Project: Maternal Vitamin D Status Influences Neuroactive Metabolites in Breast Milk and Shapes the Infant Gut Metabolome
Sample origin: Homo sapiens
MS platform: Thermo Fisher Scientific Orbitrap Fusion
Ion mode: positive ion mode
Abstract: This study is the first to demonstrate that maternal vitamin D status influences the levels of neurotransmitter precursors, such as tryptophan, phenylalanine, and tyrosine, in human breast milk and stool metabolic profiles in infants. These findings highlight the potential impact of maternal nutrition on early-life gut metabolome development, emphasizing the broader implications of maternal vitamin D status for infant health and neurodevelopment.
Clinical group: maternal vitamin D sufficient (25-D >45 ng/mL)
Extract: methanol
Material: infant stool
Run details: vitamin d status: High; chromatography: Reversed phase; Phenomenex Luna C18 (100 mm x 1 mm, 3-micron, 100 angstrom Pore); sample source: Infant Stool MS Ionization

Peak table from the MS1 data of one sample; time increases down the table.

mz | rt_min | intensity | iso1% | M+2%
131.974 | 10.03 | 5.9e4 | - | -
296.214 | 10.04 | 3.2e4 | 36 | -
371.301 | 10.11 | 6.4e4 | - | -
298.097 | 10.14 | 4.6e4 | - | -
587.260 | 10.14 | 4.5e4 | 66 | -
315.134 | 10.15 | 2.9e4 | 21 | -
111.968 | 10.15 | 2.5e4 | - | -
371.300 | 10.18 | 5.8e4 | - | -
291.134 | 10.18 | 2.4e4 | - | -
185.128 | 10.20 | 2.1e4 | - | -
171.102 | 10.22 | 1.8e4 | - | -
192.105 | 10.25 | 2.0e4 | - | -
145.134 | 10.25 | 1.6e4 | - | -
175.079 | 10.25 | 1.5e4 | - | -
217.107 | 10.27 | 1.7e4 | - | -
129.055 | 10.28 | 1.1e5 | - | -
371.301 | 10.28 | 6.4e4 | 26 | -
359.091 | 10.29 | 4.3e4 | - | -
316.212 | 10.33 | 4.8e4 | 15 | -
371.329 | 10.34 | 5.4e4 | - | -
196.059 | 10.35 | 5.7e4 | - | -
338.018 | 10.35 | 5.2e4 | 14 | 23
216.087 | 10.35 | 1.7e4 | - | -
254.102 | 10.35 | 1.6e4 | - | -
213.062 | 10.36 | 6.2e4 | 10 | -
169.018 | 10.36 | 1.5e4 | - | -
295.984 | 10.37 | 2.4e4 | - | -
337.010 | 10.37 | 1.7e4 | - | -
259.014 | 10.38 | 2.4e4 | - | -
371.300 | 10.44 | 4.8e4 | - | -
217.107 | 10.44 | 1.6e4 | - | -
371.329 | 10.45 | 3.7e4 | - | -
244.118 | 10.46 | 1.5e4 | - | -
198.112 | 10.47 | 1.5e4 | - | -
367.150 | 10.48 | 2.1e4 | 25 | -
158.118 | 10.48 | 1.9e4 | - | -
147.065 | 10.52 | 8.5e4 | - | -
245.988 | 10.54 | 1.9e4 | - | -
371.301 | 10.55 | 5.8e4 | - | -
249.959 | 10.55 | 1.7e4 | - | -
